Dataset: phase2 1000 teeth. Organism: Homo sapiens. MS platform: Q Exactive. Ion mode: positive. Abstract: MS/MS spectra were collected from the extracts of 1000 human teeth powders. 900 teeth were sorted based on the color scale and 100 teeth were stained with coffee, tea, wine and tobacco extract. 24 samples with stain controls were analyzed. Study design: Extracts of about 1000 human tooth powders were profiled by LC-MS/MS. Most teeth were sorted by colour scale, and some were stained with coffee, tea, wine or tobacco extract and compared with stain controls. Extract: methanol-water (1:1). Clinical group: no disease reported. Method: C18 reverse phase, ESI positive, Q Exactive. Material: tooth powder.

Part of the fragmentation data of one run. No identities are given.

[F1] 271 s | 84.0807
84.0444 | 100%
84.0555 | 15%
84.0808 | 68%

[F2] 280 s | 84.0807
81.0727 | 3%
84.0808 | 100%

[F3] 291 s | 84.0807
79.9864 | 3%
84.0808 | 100%

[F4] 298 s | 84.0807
80.9882 | 4%
84.0808 | 100%

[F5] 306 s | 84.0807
84.0445 | 100%
84.0555 | 23%
84.0808 | 71%

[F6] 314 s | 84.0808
82.9157 | 2%
84.0445 | 100%
84.0557 | 13%
84.0808 | 67%

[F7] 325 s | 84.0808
75.9687 | 4%
77.9460 | 3%
84.0809 | 100%

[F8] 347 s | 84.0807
82.2361 | 3%
84.0809 | 100%

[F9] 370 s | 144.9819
100.0756 | 1%
100.1120 | 18%
103.9555 | 11%
121.9661 | 100%
144.9820 | 7%

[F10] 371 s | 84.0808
75.9649 | 3%
84.0809 | 100%

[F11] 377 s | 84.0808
84.0445 | 100%
84.0809 | 32%

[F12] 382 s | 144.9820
100.0761 | 2%
100.1121 | 18%
103.9556 | 11%
121.9661 | 100%
144.9822 | 7%

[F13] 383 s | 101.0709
88.9919 | 4%
101.0710 | 100%

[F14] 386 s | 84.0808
80.4369 | 5%
84.0808 | 100%

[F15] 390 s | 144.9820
100.0757 | 2%
100.1121 | 19%
103.9556 | 11%
121.9662 | 100%
144.9822 | 8%

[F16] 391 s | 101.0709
84.0809 | 5%
101.0710 | 100%

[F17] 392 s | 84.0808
84.0445 | 100%
84.0557 | 25%
84.0809 | 46%

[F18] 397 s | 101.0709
101.0347 | 14%
101.0710 | 100%
101.0788 | 14%
101.1074 | 5%

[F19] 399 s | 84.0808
76.5904 | 6%
84.0810 | 100%

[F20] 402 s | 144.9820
100.1120 | 14%
103.9555 | 13%
121.9661 | 100%
144.9821 | 6%

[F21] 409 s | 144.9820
80.9395 | 1%
100.1120 | 14%
103.9555 | 12%
121.9661 | 100%
144.9820 | 6%

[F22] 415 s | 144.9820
100.1120 | 21%
103.9555 | 12%
121.9661 | 100%
144.9821 | 7%

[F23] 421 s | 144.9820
100.1120 | 22%
103.9555 | 12%
121.9661 | 100%
144.9821 | 7%

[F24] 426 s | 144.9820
100.1120 | 18%
103.9555 | 13%
121.9661 | 100%
144.9821 | 8%

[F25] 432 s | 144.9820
100.1120 | 14%
103.9555 | 12%
121.9661 | 100%
144.9821 | 7%

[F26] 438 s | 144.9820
100.1121 | 12%
103.9555 | 12%
121.9661 | 100%
144.9821 | 7%

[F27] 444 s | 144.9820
100.1121 | 13%
103.9555 | 13%
121.9661 | 100%
144.9821 | 7%

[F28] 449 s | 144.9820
100.1121 | 13%
103.9556 | 12%
121.9662 | 100%
144.9822 | 7%

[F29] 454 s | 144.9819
100.1120 | 13%
103.9555 | 12%
121.9660 | 100%
144.9820 | 6%

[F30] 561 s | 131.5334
76.8889 | 2%
86.0598 | 3%
86.0965 | 4%
88.0043 | 100%
90.9765 | 30%
97.0096 | 46%
115.9640 | 34%
121.9661 | 15%

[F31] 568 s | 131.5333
86.0965 | 4%
88.0043 | 100%
90.9767 | 23%
97.0095 | 51%
100.0136 | 4%
111.0199 | 3%
115.9640 | 30%
121.9662 | 18%

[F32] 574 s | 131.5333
86.0965 | 6%
88.0043 | 100%
90.9767 | 23%
97.0095 | 73%
115.9640 | 32%
121.9661 | 31%

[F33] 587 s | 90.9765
79.0179 | 100%
88.0043 | 64%
88.0232 | 53%
89.0018 | 26%
90.9766 | 34%

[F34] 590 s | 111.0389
77.9989 | 6%
78.9987 | 1%
79.0180 | 6%
87.0041 | 49%
88.0042 | 100%
90.9476 | 5%
91.9479 | 1%
94.0289 | 1%
96.0093 | 4%
97.0094 | 43%
98.9613 | 1%
99.0134 | 6%
106.0148 | 1%
108.9583 | 2%

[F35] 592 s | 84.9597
84.9112 | 4%
84.9598 | 100%
85.0397 | 15%
85.0762 | 8%
85.0840 | 2%

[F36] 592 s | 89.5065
77.9989 | 9%
87.0040 | 100%

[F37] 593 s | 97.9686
77.9989 | 8%
86.0064 | 6%
87.0040 | 100%
88.9524 | 1%
90.9476 | 28%
93.0040 | 1%
96.0092 | 8%

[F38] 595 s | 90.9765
79.0180 | 100%
88.0232 | 48%
89.0020 | 3%

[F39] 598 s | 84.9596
84.9111 | 1%
84.9597 | 100%
85.0396 | 12%
85.0477 | 3%
85.0650 | 1%
85.0761 | 7%
